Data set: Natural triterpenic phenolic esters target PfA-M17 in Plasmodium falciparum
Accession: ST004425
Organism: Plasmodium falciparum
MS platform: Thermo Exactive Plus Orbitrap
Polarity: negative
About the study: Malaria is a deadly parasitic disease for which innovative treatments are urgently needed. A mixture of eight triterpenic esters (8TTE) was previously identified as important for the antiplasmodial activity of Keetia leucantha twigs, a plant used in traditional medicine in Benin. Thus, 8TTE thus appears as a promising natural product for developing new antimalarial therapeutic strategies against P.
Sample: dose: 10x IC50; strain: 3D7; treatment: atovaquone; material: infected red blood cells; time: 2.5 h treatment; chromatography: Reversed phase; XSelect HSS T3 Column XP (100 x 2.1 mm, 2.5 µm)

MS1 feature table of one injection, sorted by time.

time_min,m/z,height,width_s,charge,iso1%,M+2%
19.22,332.207,4.6e5,4,-,-,-
19.22,652.597,3.9e5,3,-,-,-
19.23,596.535,3.1e6,4,1,45,-
19.23,313.248,2.6e6,6,1,17,-
19.23,371.290,2.6e6,6,1,21,-
19.23,425.337,1.9e6,6,1,23,-
19.23,373.310,1.9e6,4,-,-,-
19.23,423.321,1.9e6,12,1,29,-
19.23,285.217,1.4e6,30,-,-,-
19.23,409.305,1.3e6,10,1,29,-
19.23,661.561,1.1e6,3,-,-,-
19.23,344.257,9.3e5,5,-,-,-
19.23,359.290,8.5e5,11,-,-,-
19.23,612.529,8.4e5,4,1,45,-
19.23,368.206,7.8e5,7,-,-,-
19.23,337.207,6.7e5,8,-,-,-
19.23,511.420,6.4e5,3,-,-,-
19.23,308.222,6.0e5,13,-,-,-
19.23,418.313,5.1e5,4,-,-,-
19.23,610.513,5.0e5,4,-,-,-
19.23,317.199,4.7e5,3,-,-,-
19.23,568.466,4.6e5,3,-,-,-
19.23,351.222,4.3e5,4,-,-,-
19.23,324.180,4.3e5,6,-,-,-
19.23,418.204,4.2e5,13,-,-,-
19.23,469.399,3.7e5,25,-,-,-
19.23,299.196,3.7e5,6,-,-,-
19.23,559.467,3.7e5,2,-,-,-
19.24,428.311,2.3e6,6,1,27,-
19.24,269.175,1.5e6,6,1,24,-
19.24,581.487,1.0e6,4,-,-,-
19.24,575.415,1.0e6,4,1,39,-
19.24,304.167,9.1e5,4,-,-,-
19.24,401.264,8.4e5,12,-,-,-
19.24,381.238,6.8e5,26,-,-,-
19.24,250.144,6.1e5,8,-,-,-
19.24,387.248,5.6e5,10,-,-,-
19.24,568.503,5.4e5,7,-,-,-
19.24,277.191,4.9e5,63,-,-,-
19.24,347.209,4.6e5,7,-,-,-
19.25,356.243,2.4e6,15,1,19,-
19.25,661.452,2.1e6,4,1,43,-
19.25,311.233,1.8e6,10,1,19,-
19.25,384.241,1.7e6,4,1,27,36
19.25,697.535,1.1e6,3,-,-,-
19.25,702.514,1.0e6,3,1,55,-
19.25,351.227,1.0e6,7,-,-,-
19.25,331.238,7.9e5,4,-,-,-
19.25,308.186,7.1e5,59,-,-,-
19.25,346.239,5.9e5,6,-,-,-
19.25,410.289,4.9e5,5,-,-,-
19.25,593.487,4.8e5,7,-,-,-
19.25,291.206,4.4e5,6,-,-,-
19.26,537.389,2.5e6,5,1,31,-
19.26,358.222,2.4e6,39,1,22,-
19.26,510.389,2.2e6,4,1,29,-
19.26,329.196,1.6e6,6,1,19,-
19.26,268.227,1.5e6,5,-,-,-
19.26,345.238,1.1e6,23,-,-,-
19.26,342.216,9.2e5,2,-,-,-
19.26,496.362,8.4e5,4,-,-,-
19.26,663.468,6.3e5,4,-,-,-
19.26,340.231,3.7e5,6,-,-,-
19.27,270.206,3.7e6,6,1,17,-
19.27,315.199,3.1e6,10,-,-,-
19.27,424.305,2.6e6,6,1,27,-
19.27,559.373,2.0e6,4,1,33,-
19.27,567.399,1.7e6,6,1,32,-
19.27,525.389,1.6e6,11,-,-,-
19.27,313.164,1.6e6,7,1,17,-
19.27,581.415,1.5e6,7,1,36,-
19.27,631.477,1.4e6,4,1,46,-
19.27,523.373,9.8e5,7,1,27,-
19.27,650.508,9.1e5,6,1,33,-
19.27,551.441,7.8e5,4,-,-,-
19.27,598.413,7.4e5,8,-,-,-
19.27,609.409,6.6e5,8,-,-,-
19.27,415.352,5.8e5,8,-,-,-
19.27,440.300,5.2e5,6,-,-,-
19.27,309.181,4.9e5,6,-,-,-
19.27,526.456,4.7e5,8,-,-,-
19.27,438.284,4.3e5,6,-,-,-
19.27,522.341,3.9e5,2,-,-,-
19.28,429.295,2.9e6,9,1,26,-
19.28,567.435,2.7e6,6,1,31,-
19.28,553.420,2.6e6,4,1,37,-
19.28,625.513,2.6e6,4,1,40,-
19.28,563.404,1.7e6,5,1,36,-
19.28,593.415,1.2e6,6,1,36,-
19.28,456.295,7.3e5,6,-,-,-
19.28,368.290,7.0e5,7,-,-,-
19.28,549.389,5.8e5,6,-,-,-
19.28,497.394,5.5e5,9,-,-,-
19.28,581.451,5.3e5,4,-,-,-
19.28,596.378,5.2e5,4,-,-,-
19.28,428.300,3.8e5,6,-,-,-
19.29,567.472,1.5e6,7,1,37,-
19.29,442.315,1.1e6,7,1,31,-
19.29,333.217,8.7e5,6,-,-,-
19.29,322.274,6.2e5,6,-,-,-
19.29,564.389,5.4e5,4,-,-,-
19.30,583.430,2.6e6,5,1,35,-
19.30,269.186,2.3e6,5,1,17,-
19.30,520.362,2.1e6,4,1,27,-
19.30,603.435,1.1e6,4,1,30,-
19.30,253.167,9.1e5,5,-,-,-
19.30,293.222,8.4e5,6,-,-,-
19.30,343.225,7.1e5,5,-,-,-
19.30,329.207,6.0e5,8,-,-,-
19.30,535.373,4.5e5,4,-,-,-
19.30,582.446,2.7e6,7,1,34,-
19.30,577.431,2.7e6,4,1,33,-
19.30,316.248,2.1e6,6,1,16,-
19.30,301.220,1.3e6,23,-,-,-
19.30,666.467,1.2e6,4,-,-,-
19.30,400.232,1.0e6,7,-,-,-
19.30,256.227,8.3e5,5,-,-,-
19.30,611.425,5.1e5,6,-,-,-
19.30,439.352,3.9e5,15,-,-,-
19.31,451.352,1.9e6,8,1,27,-
19.31,528.352,7.3e5,3,-,-,-
19.31,258.206,7.2e5,8,-,-,-
19.31,583.467,7.0e5,6,-,-,-
19.31,302.232,6.9e5,7,-,-,-
19.31,291.170,5.4e5,5,-,-,-
19.31,579.508,4.7e5,3,-,-,-
19.31,403.258,4.4e5,5,-,-,-
19.31,290.175,4.1e5,5,-,-,-
19.31,577.420,3.9e5,6,-,-,-
19.31,303.228,3.8e5,4,-,-,-
19.31,389.216,3.8e5,3,-,-,-
19.31,321.225,3.7e5,6,-,-,-
19.32,483.378,7.0e5,4,-,-,-
19.32,493.363,6.0e5,8,-,-,-
19.32,646.441,4.3e5,5,-,-,-
19.33,597.410,2.2e6,7,-,-,-
19.33,389.256,8.1e5,6,-,-,-
19.33,342.240,5.5e5,8,-,-,-
19.34,363.227,2.3e6,5,1,22,-
19.34,327.228,2.0e6,7,1,18,-
19.34,523.409,8.8e5,4,-,-,-
19.34,357.190,8.5e5,6,-,-,-
19.34,302.188,8.2e5,5,-,-,-
19.34,498.389,6.2e5,3,-,-,-
19.34,485.358,5.0e5,5,-,-,-
19.34,594.519,4.0e5,2,-,-,-
19.34,556.430,3.7e5,4,-,-,-
19.35,401.336,3.6e6,26,1,25,-
19.35,369.274,2.4e6,5,1,20,-
19.35,328.248,1.6e6,6,1,20,-
19.35,425.264,1.4e6,6,1,25,-
19.35,345.274,1.2e6,8,-,-,-
19.35,538.420,8.8e5,3,-,-,-
19.35,388.269,8.8e5,6,-,-,-
19.35,350.280,7.9e5,7,-,-,-
19.35,330.191,7.5e5,7,-,-,-
19.35,607.431,6.9e5,6,-,-,-
19.35,318.207,5.7e5,6,-,-,-
19.35,298.237,5.6e5,25,-,-,-
19.35,386.217,5.3e5,11,-,-,-
19.35,351.204,5.1e5,4,-,-,-
19.35,405.251,4.7e5,10,-,-,-
19.35,495.378,4.2e5,5,-,-,-
19.35,394.222,4.1e5,8,-,-,-
19.35,336.253,4.0e5,4,-,-,-
19.35,557.415,3.9e5,8,-,-,-
19.35,257.175,3.7e5,7,-,-,-
19.36,288.217,3.1e6,4,1,16,-
19.36,317.199,2.2e6,4,1,18,32
19.36,352.211,9.5e5,16,-,-,-
19.36,296.205,9.1e5,5,-,-,-
19.36,322.201,8.8e5,8,-,-,-
19.36,382.222,7.8e5,28,-,-,-
19.36,373.221,5.8e5,5,-,-,-
19.36,411.248,5.0e5,30,-,-,-
19.36,508.373,4.6e5,3,-,-,-
19.37,509.394,5.8e5,9,-,-,-
19.37,336.193,5.6e5,6,-,-,-
19.37,480.342,5.5e5,7,-,-,-
19.37,301.204,5.4e5,3,-,-,-
19.37,307.201,4.6e5,29,-,-,-
19.38,609.518,3.3e6,5,1,37,-
19.38,415.316,3.0e6,7,1,21,-
19.38,325.249,2.4e6,4,1,18,-
19.38,524.405,1.7e6,3,1,33,-
19.38,325.212,9.5e5,25,-,-,-
19.38,391.272,9.2e5,3,-,-,-
19.38,417.332,7.5e5,8,-,-,-
19.38,334.201,7.1e5,6,-,-,-
19.38,367.223,6.9e5,7,-,-,-
19.38,395.326,6.7e5,6,-,-,-
19.38,268.154,6.7e5,5,-,-,-
19.38,543.399,6.5e5,4,-,-,-
19.38,432.329,5.4e5,6,-,-,-
19.38,526.392,4.9e5,9,-,-,-
19.38,508.409,4.5e5,2,-,-,-
19.38,400.288,4.4e5,18,-,-,-
19.38,471.342,4.0e5,3,-,-,-
19.39,608.535,2.2e6,3,1,43,-
19.39,352.248,1.9e6,6,1,21,-
19.39,326.295,1.5e6,2,-,-,-
19.39,304.192,1.4e6,5,-,-,-
19.39,627.529,1.2e6,3,1,35,-
19.39,647.534,8.6e5,3,1,47,-
19.39,349.212,6.7e5,5,-,-,-
19.39,583.503,6.5e5,3,-,-,-
19.39,624.456,5.0e5,10,-,-,-
19.39,651.529,3.9e5,3,-,-,-
19.39,573.482,3.7e5,3,-,-,-
19.40,550.420,9.9e5,4,-,-,-
19.40,569.487,9.2e5,4,-,-,-
19.40,607.503,9.2e5,4,-,-,-
19.40,576.399,7.3e5,3,-,-,-
19.40,592.540,7.2e5,3,-,-,-
19.40,721.545,6.9e5,5,1,53,-
19.40,624.529,6.9e5,4,-,-,-
19.40,663.467,6.3e5,7,-,-,-
19.40,649.488,6.3e5,3,-,-,-
19.40,716.530,5.6e5,4,-,-,-
19.40,692.482,4.8e5,4,-,-,-
19.40,553.456,4.1e5,4,-,-,-
19.40,622.477,3.9e5,4,-,-,-
19.40,589.420,3.8e5,4,-,-,-
19.41,387.326,3.8e6,6,1,19,93
19.41,373.232,2.0e6,13,1,22,-
19.41,668.483,1.1e6,6,1,34,-
19.41,723.561,9.9e5,4,1,44,-
19.41,611.535,9.0e5,6,1,48,-
19.41,553.420,7.2e5,6,-,-,-
19.41,555.472,6.8e5,6,-,-,-
19.41,566.415,5.8e5,11,-,-,-
19.41,682.461,5.6e5,6,-,-,-
19.41,664.451,5.2e5,6,-,-,-
19.41,610.550,4.7e5,5,-,-,-
19.41,707.492,4.7e5,4,-,-,-
19.41,720.514,4.7e5,4,-,-,-
19.41,626.545,4.6e5,7,-,-,-
19.41,623.498,4.3e5,3,-,-,-
19.41,649.550,3.9e5,4,-,-,-
19.42,313.212,3.4e6,10,1,20,-
19.42,357.274,3.3e6,6,1,20,-
19.42,386.326,2.5e6,6,-,-,-
19.42,551.404,2.4e6,6,1,35,-
19.42,356.207,2.4e6,6,1,17,-
19.42,694.571,9.2e5,4,1,44,-
19.42,719.530,8.8e5,5,1,33,-
19.42,473.283,8.7e5,6,-,-,-
19.42,652.489,8.0e5,6,1,44,-
19.42,362.282,7.9e5,6,-,-,-
19.42,665.519,7.7e5,4,-,-,-
19.42,665.483,7.4e5,4,-,-,-
19.42,269.222,6.5e5,15,-,-,-
19.42,549.389,5.4e5,7,-,-,-
19.42,688.487,5.4e5,4,-,-,-
19.42,566.451,4.8e5,8,-,-,-
19.42,640.524,4.8e5,5,-,-,-
19.42,683.493,4.2e5,3,-,-,-
19.42,620.461,4.1e5,7,-,-,-
19.42,349.188,4.1e5,10,-,-,-
19.42,681.477,4.0e5,4,-,-,-
19.42,739.556,3.9e5,4,-,-,-
19.43,537.389,3.9e6,3,1,31,-
19.43,716.482,1.5e6,4,1,46,-
19.43,579.472,7.9e5,3,-,-,-
19.43,681.514,6.9e5,6,-,-,-
19.43,690.503,6.8e5,4,-,-,-
19.43,543.222,6.5e5,4,-,-,-
19.43,591.436,6.1e5,6,-,-,-
19.43,403.235,5.5e5,6,-,-,-
19.43,557.487,4.9e5,4,-,-,-
19.43,429.276,4.9e5,3,-,-,-
19.43,614.436,4.8e5,7,-,-,-
19.43,297.253,4.6e5,6,-,-,-
19.43,443.347,4.0e5,7,-,-,-
19.43,582.410,3.9e5,6,-,-,-
19.43,723.525,3.8e5,4,-,-,-
19.44,568.430,2.4e6,4,1,35,-
19.44,408.237,2.2e6,6,1,24,-
19.44,527.477,1.4e6,4,1,30,-
19.44,311.204,1.2e6,6,-,-,-
19.44,617.414,7.0e5,4,-,-,-
19.44,678.467,7.0e5,4,-,-,-
19.44,662.581,6.4e5,6,1,52,-
19.44,656.483,5.8e5,5,-,-,-
19.44,330.207,4.7e5,4,-,-,-
19.44,472.286,4.6e5,4,-,-,-
19.44,416.264,3.8e5,6,-,-,-
19.44,519.451,3.7e5,2,-,-,-
19.45,593.524,1.9e6,5,1,38,-
19.45,625.513,1.5e6,4,1,38,-
19.45,567.399,1.3e6,4,1,35,-
19.45,469.363,1.2e6,6,1,26,-
19.45,634.477,1.2e6,10,1,39,-
19.45,535.409,1.1e6,4,-,-,-
19.45,569.415,6.0e5,8,-,-,-
19.45,320.185,3.7e5,10,-,-,-
19.45,327.235,4.0e6,8,-,-,-
19.45,320.222,2.6e6,6,1,20,-
19.45,703.535,1.6e6,4,1,40,-
19.45,293.186,1.4e6,7,1,18,-
19.45,604.467,1.0e6,4,1,31,-
19.45,499.373,9.0e5,4,-,-,-
19.45,336.289,6.8e5,5,-,-,-
19.45,366.300,5.8e5,5,-,-,-
19.45,638.473,5.8e5,7,-,-,-
19.45,374.215,4.7e5,6,-,-,-
19.45,650.544,4.0e5,6,-,-,-
19.45,707.529,3.9e5,5,-,-,-
19.45,291.199,3.7e5,16,-,-,-
19.46,360.219,1.4e6,4,-,-,-
19.46,331.230,9.9e5,18,-,-,-
19.46,691.497,5.7e5,4,-,-,-
19.47,581.415,1.7e6,4,1,31,-
19.47,565.420,1.0e6,6,-,-,-
19.47,622.440,6.7e5,6,-,-,-
19.47,598.441,6.0e5,21,-,-,-
19.47,404.225,5.8e5,4,-,-,-
19.47,737.541,4.3e5,3,-,-,-
19.48,323.233,3.3e6,6,1,22,-
19.48,636.529,3.0e6,6,1,42,-
19.48,290.196,2.0e6,21,-,-,-
19.48,357.227,1.5e6,11,-,-,-
19.48,355.295,1.1e6,11,-,-,-
19.48,263.212,1.1e6,4,-,-,-
19.48,384.274,1.1e6,5,-,-,-
19.48,592.431,1.1e6,5,1,32,-
19.48,359.210,7.5e5,4,-,-,-
19.48,620.425,5.7e5,5,-,-,-
19.48,630.446,4.9e5,4,-,-,-
19.48,373.242,4.7e5,12,-,-,-
19.48,636.493,4.3e5,6,-,-,-
19.48,612.420,4.0e5,4,-,-,-
19.48,301.248,3.9e5,14,-,-,-
19.48,427.243,3.9e5,3,-,-,-
19.49,279.159,3.5e6,4,1,19,-
19.49,536.368,2.6e6,5,1,34,-
19.49,609.457,2.3e6,5,1,33,-
19.49,280.178,1.7e6,4,-,-,-
19.49,265.180,9.9e5,8,-,-,-
19.49,552.399,5.4e5,7,-,-,-
19.49,606.410,5.3e5,4,-,-,-
19.49,279.178,5.2e5,7,-,-,-
19.49,356.262,5.2e5,12,-,-,-
19.49,702.503,5.1e5,4,-,-,-
19.49,342.319,4.8e5,12,-,-,-
19.49,619.441,4.5e5,2,-,-,-
19.49,342.208,4.5e5,4,-,-,-
19.49,594.409,4.4e5,12,-,-,-
19.50,590.415,2.1e6,4,1,34,-
19.50,633.446,9.5e5,5,-,-,-
19.50,588.399,6.3e5,3,-,-,-
19.50,589.383,5.0e5,3,-,-,-
19.51,294.206,2.1e6,7,1,19,18
19.51,603.436,6.9e5,6,-,-,-
19.51,451.316,4.6e5,6,-,-,-
19.51,368.290,4.2e5,4,-,-,-
19.51,483.306,3.7e5,4,-,-,-
19.52,316.227,2.6e6,4,1,22,-
19.52,409.269,2.0e6,19,1,25,-
19.52,349.248,2.0e6,8,1,22,-
19.52,422.289,1.4e6,4,1,23,-
19.52,452.384,8.6e5,6,-,-,-
19.52,561.388,8.2e5,6,1,32,-
19.52,295.238,7.4e5,7,-,-,-
19.52,615.435,6.0e5,4,-,-,-
19.52,469.326,4.3e5,7,-,-,-
19.52,745.509,4.2e5,2,-,-,-
19.52,638.508,3.7e5,7,-,-,-
19.53,341.316,1.9e6,15,-,-,-
19.53,661.550,1.6e6,6,1,42,-
19.53,467.347,9.7e5,6,1,33,-
19.53,644.462,8.6e5,3,1,35,-
19.53,364.259,4.1e5,11,-,-,-
19.53,310.237,4.0e5,7,-,-,-
19.54,370.214,2.6e6,5,1,25,33
19.54,332.222,2.1e6,5,1,20,-
19.54,386.209,9.3e5,5,-,-,-
19.54,413.337,9.0e5,8,-,-,-
19.54,395.254,8.7e5,49,-,-,-
19.54,492.368,7.0e5,3,-,-,-
19.54,375.258,6.3e5,7,-,-,-
19.54,332.269,5.8e5,6,-,-,-
19.54,747.561,4.8e5,3,-,-,-
19.54,497.430,4.7e5,3,-,-,-
19.54,278.211,4.7e5,11,-,-,-
19.54,391.272,4.6e5,9,-,-,-
19.54,433.269,4.3e5,8,-,-,-
19.54,374.264,4.0e5,6,-,-,-
19.55,315.227,2.6e6,6,1,17,-
19.56,274.201,7.5e5,7,-,-,-
19.56,605.451,4.0e5,3,-,-,-
19.56,494.394,4.0e5,4,-,-,-
19.57,329.243,4.0e6,5,1,19,-
19.57,346.222,3.2e6,5,1,18,-
19.57,325.248,2.1e6,7,1,19,-
19.57,318.227,2.1e6,11,1,20,-
19.57,316.248,2.0e6,5,1,19,-
19.57,373.261,1.7e6,7,-,-,-
19.57,441.404,1.7e6,5,1,32,-
19.57,322.238,1.2e6,7,-,-,-
